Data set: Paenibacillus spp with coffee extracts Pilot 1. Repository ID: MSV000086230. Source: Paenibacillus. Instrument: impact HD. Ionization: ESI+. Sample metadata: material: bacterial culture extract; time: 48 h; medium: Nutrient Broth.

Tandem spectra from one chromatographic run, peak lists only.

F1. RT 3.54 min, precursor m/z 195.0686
195.0681:27 154.0499:3 139.0450:5 138.0418:100 123.0169:16 110.0436:25 109.0124:5 83.0292:7

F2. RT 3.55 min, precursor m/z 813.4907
813.4839:48 696.4083:31 583.3207:37 442.3040:25 441.3018:95 360.1825:23 345.1821:42 324.2186:40 231.1534:30 229.1383:29 226.1016:46 217.1167:50 211.1263:100 183.1296:85

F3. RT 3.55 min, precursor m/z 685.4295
455.2613:20 441.3011:31 361.1871:20 360.1823:86 342.1733:29 324.2189:27 263.1251:48 245.1138:71 229.1384:100 217.1167:46 211.1263:93 183.1292:87 120.0546:25 70.0320:25

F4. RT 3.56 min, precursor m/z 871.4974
871.4960:49 528.2424:23 442.3020:23 441.3018:100 413.1745:21 403.1901:23 397.1638:22 385.1790:27 324.2191:35 266.1003:21 229.1389:78 217.1168:50 211.1264:87 183.1293:85

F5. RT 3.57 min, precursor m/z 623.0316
623.0319:91 558.0152:35 541.0059:10 540.0038:100 477.9860:40 475.9898:22 455.9829:19 415.9669:15 413.9703:15 393.9633:22 353.9469:7 351.9504:10 331.9445:13 289.9315:8

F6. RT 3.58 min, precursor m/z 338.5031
266.1476:17 244.1516:43 226.1390:13 217.1154:17 155.0692:8 147.0894:31 146.0738:11 130.0613:17 129.0769:35 120.0545:29 110.0438:100 86.0651:10 84.0497:20 70.0315:27

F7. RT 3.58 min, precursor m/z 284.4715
253.1141:9 235.1031:33 228.1287:16 217.0915:8 211.1017:46 207.1055:10 169.0774:9 162.0807:10 156.0543:40 152.0488:8 115.0585:8 112.0590:7 110.0439:100 70.0321:12

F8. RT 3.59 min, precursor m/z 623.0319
623.0320:77 558.0150:34 541.0065:9 540.0040:100 477.9852:40 475.9891:25 457.9788:7 455.9825:20 415.9663:13 413.9706:17 393.9637:27 351.9518:10 331.9446:13 289.9318:8

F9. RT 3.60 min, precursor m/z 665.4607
440.2900:5 439.2856:14 342.2288:15 324.2171:22 230.1414:14 229.1384:100 227.1593:17 212.1295:5 211.1266:35 199.1623:13 183.1295:41 120.0544:5 86.0655:8 70.0316:10

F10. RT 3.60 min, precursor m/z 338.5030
313.1762:10 266.1481:15 244.1510:53 226.1101:10 217.1158:17 155.0704:11 147.0892:22 130.0622:15 129.0771:27 120.0540:28 111.0459:8 110.0438:100 84.0501:21 70.0324:26

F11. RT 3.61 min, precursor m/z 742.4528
629.3286:26 512.2828:22 441.3011:53 324.2177:31 231.1544:28 229.1383:76 217.1168:21 211.1265:100 183.1296:79 155.0597:45 129.0769:22 127.0622:21 120.0541:36 86.0655:23

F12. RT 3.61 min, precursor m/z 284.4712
253.1159:8 235.1028:33 228.1290:18 217.0923:9 211.1014:60 207.1059:11 185.0833:9 169.0816:9 166.0395:7 156.0538:56 152.0478:10 112.0591:9 110.0437:100 70.0322:15

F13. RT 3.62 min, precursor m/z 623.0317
623.0317:78 558.0150:35 541.0067:10 540.0038:100 477.9857:39 475.9901:26 457.9771:7 455.9824:23 415.9669:15 413.9709:17 393.9639:26 351.9523:10 331.9452:14 289.9318:9

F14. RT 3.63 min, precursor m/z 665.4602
665.4596:19 439.2867:18 343.2318:13 342.2299:53 324.2185:26 245.1709:14 230.1418:14 229.1385:100 227.1591:15 211.1267:90 199.1629:12 183.1294:84 86.0656:14 70.0315:18

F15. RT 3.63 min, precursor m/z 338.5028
266.1458:9 248.1360:9 245.1138:9 244.1504:42 231.1063:9 226.1099:10 217.1163:16 147.0889:25 130.0610:17 129.0764:37 120.0543:29 110.0435:100 84.0495:23 70.0316:22

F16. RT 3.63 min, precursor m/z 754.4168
413.1754:33 385.1793:41 360.1839:13 342.2293:54 266.0995:42 229.1387:51 217.1160:19 211.1262:60 184.1334:13 183.1291:100 155.0593:14 120.0544:13 86.0659:16 70.0318:16

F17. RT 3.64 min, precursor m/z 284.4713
235.1034:32 228.1292:15 211.1008:54 207.1064:12 185.0838:13 169.0815:8 166.0402:9 162.0795:9 156.0545:50 152.0468:8 112.0595:10 111.0474:10 110.0436:100 70.0315:15

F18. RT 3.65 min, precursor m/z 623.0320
623.0315:78 558.0148:33 541.0067:10 540.0035:100 477.9850:41 475.9898:25 455.9828:21 415.9663:15 413.9711:16 393.9630:29 353.9464:7 351.9517:11 331.9442:14 289.9313:10

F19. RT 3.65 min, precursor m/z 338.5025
266.1467:15 244.1498:53 240.1144:9 226.1400:13 226.1126:10 217.1163:17 156.0541:10 147.0883:24 130.0606:14 129.0764:36 120.0545:17 110.0437:100 84.0498:23 70.0317:30

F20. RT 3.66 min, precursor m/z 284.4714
253.1154:10 235.1026:33 228.1290:16 217.0902:7 211.1017:57 207.1054:11 185.0830:8 169.0775:10 166.0393:9 162.0816:13 156.0541:44 110.0437:100 84.0495:8 70.0315:15

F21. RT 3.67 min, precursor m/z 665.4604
665.4601:23 343.2318:13 342.2289:71 324.2178:17 245.1716:12 229.1384:64 211.1266:100 183.1290:96 136.0512:13 129.0764:20 120.0544:13 110.0430:13 86.0659:19 70.0320:15

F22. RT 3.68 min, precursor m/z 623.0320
623.0311:87 558.0146:36 541.0060:9 540.0035:100 477.9856:41 475.9894:24 457.9783:6 455.9825:22 415.9657:15 413.9703:18 393.9632:26 351.9510:10 331.9442:14 289.9315:9

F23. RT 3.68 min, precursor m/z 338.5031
266.1462:13 244.1502:51 231.1070:17 226.1379:12 217.1161:20 147.0897:30 130.0607:16 129.0775:48 120.0545:27 111.0470:10 110.0439:100 86.0666:11 84.0494:17 70.0319:21

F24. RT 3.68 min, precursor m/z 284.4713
253.1143:9 235.1032:34 228.1305:15 217.0916:9 212.1056:9 211.1014:56 207.1064:12 169.0776:10 162.0807:9 156.0535:46 152.0478:8 115.0593:8 110.0437:100 70.0314:9

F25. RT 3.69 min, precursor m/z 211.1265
211.1261:20 162.0830:8 156.0525:13 155.1319:11 154.0509:37 153.0441:9 152.0488:7 138.1033:30 114.0625:9 110.0436:100 98.0304:28 93.0147:25 83.0296:9 70.0316:26

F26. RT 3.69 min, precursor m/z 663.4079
439.2864:4 435.2543:3 407.2584:4 323.1685:6 322.1655:28 239.1234:6 230.1417:14 229.1385:100 211.1266:6 183.1295:22 70.0317:10

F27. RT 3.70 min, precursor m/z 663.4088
439.2855:3 407.2580:4 323.1693:6 322.1660:29 239.1238:7 230.1415:14 229.1385:100 211.1263:5 197.1096:3 183.1292:21 70.0316:12

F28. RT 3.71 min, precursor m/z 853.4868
624.3224:19 623.3185:49 596.3272:18 595.3225:48 510.2318:34 441.3019:44 414.1792:21 413.1752:85 386.1842:17 385.1799:76 324.2183:26 266.0995:43 211.1268:46 183.1295:100

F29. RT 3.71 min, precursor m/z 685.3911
685.3904:100 573.3061:9 572.3040:31 475.2515:4 461.2699:2 429.2426:4 229.1384:8 211.1275:3 183.1297:4 136.0514:2 129.0779:3 120.0540:3 86.0655:3 70.0323:3

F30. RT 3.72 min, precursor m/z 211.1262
211.1262:26 183.1304:15 167.0398:21 162.0803:19 156.0542:24 154.0514:44 140.0257:13 138.1034:26 114.0625:18 110.0435:100 98.0311:21 93.0145:22 83.0288:20 70.0320:53

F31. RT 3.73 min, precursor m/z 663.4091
407.2592:3 323.1688:6 322.1656:26 239.1233:9 230.1423:15 229.1386:100 211.1265:6 197.1096:5 183.1293:22 136.0522:3 120.0553:4 86.0662:4 70.0317:14

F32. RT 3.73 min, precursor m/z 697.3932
470.2413:11 469.2413:26 441.2466:8 372.1850:13 356.1514:9 326.1965:20 257.1132:8 229.1374:17 212.1296:9 211.1265:66 184.1323:12 183.1293:100 86.0658:23 70.0321:19

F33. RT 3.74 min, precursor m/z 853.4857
625.3710:29 623.3183:23 595.3248:21 441.3017:72 413.1752:46 387.2328:19 385.1802:41 324.2168:38 266.1008:22 231.1547:23 229.1391:28 217.1168:29 211.1269:75 183.1290:100

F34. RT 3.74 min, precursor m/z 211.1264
211.1253:24 183.1299:15 162.0819:10 156.0543:20 154.0509:31 138.1042:27 114.0648:11 110.0440:100 98.0310:22 95.0318:9 93.0148:23 86.0656:9 83.0295:14 70.0317:38

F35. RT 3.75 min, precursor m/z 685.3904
685.3893:100 572.3021:39 244.1160:17 229.1380:39 226.1028:18 217.1180:14 211.1268:19 183.1294:39 136.0511:17 129.0775:27 120.0544:39 110.0435:19 86.0657:22 70.0323:24

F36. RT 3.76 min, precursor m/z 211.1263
211.1262:28 183.1289:11 156.0552:9 154.0509:36 140.0262:8 138.1041:24 114.0634:14 110.0435:100 98.0312:34 95.0312:9 93.0151:26 86.0654:7 83.0294:16 70.0314:51

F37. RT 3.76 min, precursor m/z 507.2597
281.1383:36 231.1082:30 229.1391:31 227.0868:51 226.1378:70 217.1178:42 170.0394:29 136.0508:44 129.0773:84 120.0542:51 116.0430:100 110.0438:53 86.0661:35 70.0318:78

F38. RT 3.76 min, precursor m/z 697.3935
469.2411:20 326.1981:22 263.1248:35 229.1392:41 211.1270:67 189.0665:15 183.1297:100 155.0596:18 136.0511:17 129.0766:17 120.0541:37 110.0438:15 86.0661:39 70.0316:23

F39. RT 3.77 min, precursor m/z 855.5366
855.5343:34 625.3694:29 441.3039:53 387.2260:20 324.2200:38 231.1541:20 229.1374:69 217.1166:31 212.1313:21 211.1278:100 183.1298:78 129.0767:21 120.0545:29 70.0318:26

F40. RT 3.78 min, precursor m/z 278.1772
278.1772:30 233.1163:69 218.0918:63 205.0827:51 204.0741:34 203.0667:34 192.0714:30 191.0666:100 179.0645:43 178.0572:33 155.0632:38 117.0432:56 105.0417:48 91.0243:43

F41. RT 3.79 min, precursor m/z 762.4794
534.3270:7 506.3279:10 439.2852:13 422.2410:9 421.2375:35 393.2420:7 324.1813:9 230.1417:15 229.1384:100 211.1263:15 184.1321:6 183.1292:52 86.0655:8 70.0316:12

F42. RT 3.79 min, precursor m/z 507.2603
244.1503:32 229.1382:35 227.0888:28 226.1384:55 217.1170:34 183.1297:25 175.0703:41 136.0508:47 129.0772:84 120.0547:44 116.0431:100 110.0439:49 86.0651:30 70.0319:76

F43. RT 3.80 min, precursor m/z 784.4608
784.4611:100 672.3829:5 671.3700:13 263.1260:3 256.2167:3 244.1156:6 229.1375:7 211.1272:3 183.1297:6 136.0516:3 129.0762:4 120.0533:5 86.0658:4 70.0319:3

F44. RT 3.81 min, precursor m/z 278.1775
278.1768:23 233.1164:55 218.0918:67 205.0828:54 204.0747:34 203.0673:38 192.0715:29 191.0663:100 179.0649:36 178.0573:30 155.0628:37 117.0432:62 105.0416:53 91.0241:46

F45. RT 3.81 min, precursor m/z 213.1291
211.1265:16 211.1013:9 183.1282:7 162.0811:13 156.0544:10 154.0514:23 138.1035:22 114.0628:8 110.0436:100 98.0313:17 93.0156:15 86.0662:9 83.0289:21 70.0317:33

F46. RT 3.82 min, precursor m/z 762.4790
534.3292:8 506.3273:7 439.2850:11 422.2437:8 421.2375:29 393.2426:8 324.1822:15 230.1420:13 229.1383:100 211.1263:14 183.1290:56 120.0546:10 86.0653:10 70.0319:13

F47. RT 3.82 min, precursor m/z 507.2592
266.1478:31 227.0847:37 226.1383:66 183.1292:30 175.0689:32 169.1104:33 136.0517:61 129.0766:94 120.0547:41 116.0434:100 110.0434:79 86.0658:36 84.0497:36 70.0319:58

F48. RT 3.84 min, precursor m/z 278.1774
233.1163:51 218.0919:66 205.0824:51 204.0744:34 203.0673:39 192.0719:28 191.0660:100 179.0648:35 178.0572:31 155.0626:34 129.0446:23 117.0432:58 105.0417:53 91.0240:46

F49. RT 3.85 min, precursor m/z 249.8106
231.1072:52 182.0282:40 176.0970:20 165.0011:11 162.0813:13 134.0218:15 130.9763:17 130.0398:47 129.0761:19 112.0608:15 110.0435:100 93.0149:17 84.0488:30 70.0318:39

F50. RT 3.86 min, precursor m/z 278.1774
233.1160:57 218.0918:67 205.0822:50 204.0741:34 203.0670:39 192.0717:28 191.0663:100 179.0646:35 178.0575:35 155.0628:36 129.0444:25 117.0431:68 105.0414:51 91.0241:49

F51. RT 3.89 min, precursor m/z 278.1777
233.1166:61 218.0914:71 205.0832:52 204.0743:34 203.0677:37 192.0724:29 191.0663:100 179.0652:30 178.0573:29 155.0630:37 129.0444:24 117.0431:54 105.0415:54 91.0241:46

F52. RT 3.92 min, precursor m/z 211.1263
211.1261:11 209.1474:15 167.0956:12 154.0507:15 138.1041:9 126.0844:8 125.0816:100 114.0642:8 110.0438:40 98.0311:12 93.0158:9 83.0290:7 82.0213:17 70.0321:22

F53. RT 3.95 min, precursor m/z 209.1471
209.1470:14 167.0966:13 138.1040:4 126.0850:5 125.0815:100 98.0310:4 82.0209:16 70.0324:5 69.0113:4

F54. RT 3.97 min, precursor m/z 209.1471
209.1464:17 167.0957:9 154.0510:6 149.0854:4 138.1034:4 126.0849:7 125.0815:100 110.0431:4 98.0311:4 83.0271:3 82.0209:14 81.0138:4 70.0316:5 69.0119:5

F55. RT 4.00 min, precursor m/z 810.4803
582.3269:7 554.3309:6 470.2424:8 469.2405:28 441.2443:6 440.2887:5 439.2850:12 372.1838:13 230.1410:11 229.1386:100 211.1265:13 183.1293:39 86.0653:6 70.0318:9

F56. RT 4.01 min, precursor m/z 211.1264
211.1255:36 183.1297:19 167.0956:19 156.0544:23 154.0511:44 138.1031:39 125.0810:69 114.0639:14 110.0438:100 98.0308:35 93.0162:16 83.0284:25 82.0217:19 70.0317:50

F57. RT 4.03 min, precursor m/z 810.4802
582.3297:9 554.3303:5 470.2436:8 469.2386:28 439.2857:8 372.1848:17 230.1425:12 229.1381:100 211.1247:12 184.1319:6 183.1294:46 120.0544:6 86.0653:8 70.0318:12

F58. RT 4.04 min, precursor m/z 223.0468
214.9673:5 210.9918:9 209.9955:10 208.9932:100 208.0144:6 207.0140:65 196.9543:7 192.9787:7 191.9815:8 190.9821:62 170.9921:7 169.0127:10 110.0447:15 73.0137:5

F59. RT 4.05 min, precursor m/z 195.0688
195.0685:28 139.0445:5 138.0419:100 123.0170:16 110.0438:31 109.0117:5 83.0293:7

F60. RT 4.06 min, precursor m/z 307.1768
307.1760:100 231.1089:16 221.1253:9 175.0943:9 156.0575:8 132.0572:8 129.0780:15 120.0526:12 119.0250:7 112.0582:10 110.0433:53 98.9461:12 84.0500:24 70.0315:25

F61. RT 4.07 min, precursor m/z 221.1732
214.9711:9 209.9931:14 208.9939:100 208.0171:12 207.0138:66 196.9601:8 191.9826:11 190.9816:47 170.9914:8 169.0141:13 151.0004:10 116.9588:14 110.0431:33 98.9468:51

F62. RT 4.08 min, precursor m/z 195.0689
195.0688:26 154.0507:4 139.0443:5 138.0417:100 123.0168:17 110.0435:30 109.0118:5 83.0288:10

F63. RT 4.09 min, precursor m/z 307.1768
307.1752:100 235.0994:9 231.1044:21 130.0376:7 129.0766:18 120.0543:16 116.9581:7 112.0583:8 110.0440:57 98.9462:9 86.0643:9 84.0519:11 84.0119:14 70.0312:16

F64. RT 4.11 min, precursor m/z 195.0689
195.0686:29 138.0417:100 123.0166:18 110.0438:29 109.0116:4 83.0290:8

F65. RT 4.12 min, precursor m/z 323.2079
323.2074:56 231.1078:56 213.0483:15 185.0521:43 176.0980:14 167.0380:14 159.0681:12 129.0778:19 120.0541:25 110.0445:100 86.0657:12 84.0498:47 84.0138:14 70.0316:30

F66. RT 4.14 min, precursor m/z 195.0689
195.0684:30 154.0506:3 139.0442:4 138.0418:100 123.0161:15 110.0434:28 109.0117:4 83.0291:10

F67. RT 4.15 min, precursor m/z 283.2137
235.1053:9 217.0928:8 211.1028:24 162.0801:8 156.0547:19 152.0488:10 138.0410:7 130.0396:10 121.0744:8 110.0441:100 107.0561:7 95.0564:13 84.0497:14 70.0319:16

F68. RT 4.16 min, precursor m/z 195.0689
195.0687:25 139.0455:4 138.0419:100 123.0168:16 110.0436:30 109.0122:5 83.0289:8

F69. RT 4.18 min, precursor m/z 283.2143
235.1026:8 211.1016:16 156.0530:15 152.0483:8 120.0535:7 113.0371:6 110.0433:100 98.9470:7 95.0555:7 95.0303:9 93.0156:11 86.0655:6 83.0295:9 70.0326:15

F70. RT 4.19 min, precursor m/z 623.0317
623.0323:76 558.0151:34 541.0056:9 540.0038:100 477.9851:39 475.9897:24 457.9774:7 455.9820:20 415.9660:14 413.9709:15 393.9638:25 351.9512:12 331.9438:15 289.9308:8

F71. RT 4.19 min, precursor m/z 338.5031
292.9747:11 244.1494:40 226.1118:11 217.1138:15 199.0688:15 147.0892:24 144.0566:12 130.0607:13 129.0776:25 120.0549:20 111.0477:11 110.0435:100 84.0489:18 70.0315:23

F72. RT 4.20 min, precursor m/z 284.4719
235.1018:23 228.1310:13 211.1013:47 207.1106:11 185.0820:9 169.0764:12 162.0819:14 156.0539:41 147.0900:7 138.0413:8 120.0543:11 110.0436:100 98.9449:8 70.0308:13

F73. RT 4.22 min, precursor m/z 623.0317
623.0321:80 558.0159:32 541.0069:9 540.0036:100 477.9857:41 475.9908:25 457.9786:7 455.9829:21 415.9663:14 413.9702:15 393.9636:24 351.9516:10 331.9442:15 289.9309:10

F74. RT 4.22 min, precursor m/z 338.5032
292.9749:14 274.9618:10 244.1504:51 226.1372:11 217.1133:20 182.0897:13 147.0900:25 144.0577:14 130.0627:20 129.0785:23 120.0543:21 110.0434:100 84.0494:25 70.0319:37

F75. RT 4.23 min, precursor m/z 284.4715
253.1123:6 235.1034:19 228.1265:9 217.0920:8 211.0996:33 185.0824:7 169.0742:6 157.0558:6 156.0542:28 129.0766:8 111.0471:8 110.0435:100 84.0500:12 70.0306:15

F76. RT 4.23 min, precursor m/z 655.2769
655.2768:100 653.3450:1 596.2644:4 351.2057:2 323.2087:2 211.1262:1 201.1044:2 183.1328:1 136.0507:3 129.0760:2 120.0565:2 110.0452:3 86.0675:2 70.0319:2

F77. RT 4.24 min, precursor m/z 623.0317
623.0314:75 558.0142:31 541.0067:9 540.0035:100 477.9851:44 475.9895:24 457.9788:8 455.9825:22 415.9660:15 413.9706:16 393.9636:26 351.9502:9 331.9441:14 289.9319:10

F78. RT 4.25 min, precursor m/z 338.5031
292.9705:17 266.1470:11 244.1513:39 217.1172:10 182.0900:9 147.0891:23 130.0616:17 129.0783:27 120.0554:28 110.0437:100 102.0261:11 98.9453:10 84.0493:20 70.0329:24

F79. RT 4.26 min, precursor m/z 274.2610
274.2607:100 256.2514:24 235.1514:10 218.0909:10 203.0682:8 191.0657:12 120.0544:7 117.0429:12 115.0257:8 110.0430:12 106.0580:12 98.9450:6 88.0435:7 70.0324:10

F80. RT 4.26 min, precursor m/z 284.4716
253.1155:11 235.1041:19 228.1321:7 211.1014:52 207.1059:10 185.0829:8 162.0798:9 156.0546:39 152.0476:9 141.0771:8 115.0590:11 111.0464:8 110.0436:100 70.0315:21

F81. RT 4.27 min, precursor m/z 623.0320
623.0313:80 558.0156:32 541.0067:9 540.0037:100 477.9854:40 475.9895:24 457.9776:7 455.9828:20 415.9664:15 413.9699:15 393.9635:25 351.9505:10 331.9435:13 289.9302:8

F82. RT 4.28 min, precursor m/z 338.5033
292.9713:11 266.1453:10 244.1500:33 226.1387:8 217.1167:9 147.0891:22 130.0598:11 129.0767:24 120.0551:15 111.0464:10 110.0435:100 98.9461:8 84.0491:16 70.0318:25

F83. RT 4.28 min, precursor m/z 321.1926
321.1923:100 232.1100:13 231.1084:40 176.0966:11 156.0548:9 152.1206:9 148.9876:8 136.0504:12 130.0235:10 120.0534:20 110.0434:76 86.0659:10 84.0502:25 70.0315:13

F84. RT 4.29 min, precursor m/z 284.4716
235.1031:21 228.1273:16 211.1021:53 207.1054:9 185.0823:14 169.0747:12 162.0813:11 156.0560:30 138.0420:13 115.0588:9 112.0579:11 110.0434:100 84.0495:11 70.0319:25

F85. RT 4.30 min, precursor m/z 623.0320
623.0316:76 558.0151:33 541.0089:8 540.0043:100 477.9855:40 475.9894:23 457.9798:7 455.9826:20 415.9652:13 413.9718:16 393.9632:26 351.9507:10 331.9437:12 289.9313:9

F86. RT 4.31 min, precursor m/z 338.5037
292.9733:15 274.9624:12 244.1475:35 240.1142:13 217.1139:12 155.0666:11 147.0886:16 130.0610:18 129.0777:30 120.0544:25 112.0588:12 110.0438:100 84.0506:27 70.0314:21

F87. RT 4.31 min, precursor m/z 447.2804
447.2805:5 373.2195:6 355.2070:7 337.1952:7 275.1263:18 255.2031:18 254.1973:100 144.0752:5 143.0649:6 142.0626:65 136.0491:5 110.0428:9 84.0497:6 70.0322:7

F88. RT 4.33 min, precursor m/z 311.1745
237.0976:16 209.0990:100 191.0871:28 181.1045:9 181.0281:9 167.0419:10 163.0894:11 153.0323:35 120.0549:13 112.0573:10 111.0168:18 110.0440:36 98.9460:14 84.0499:11

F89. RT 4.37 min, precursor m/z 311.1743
267.1183:14 266.1165:30 248.1034:18 213.0475:32 209.0993:47 195.0396:10 186.0541:10 185.0509:100 167.0393:61 153.0339:16 120.0525:14 110.0445:32 98.9457:13 84.0492:13

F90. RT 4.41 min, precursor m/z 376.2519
376.2516:100 303.1780:9 302.1749:39 294.1772:4 293.1756:19 292.1900:37 276.1663:4 275.1627:16 218.1120:12 210.1130:4 209.1109:28 208.1269:8 126.0293:5 125.0445:5

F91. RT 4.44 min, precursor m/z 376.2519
376.2513:100 303.1770:10 302.1748:42 294.1777:4 293.1754:20 292.1901:37 276.1652:4 275.1620:17 219.0972:4 218.1121:12 210.1119:4 209.1109:27 208.1269:7 125.0453:5
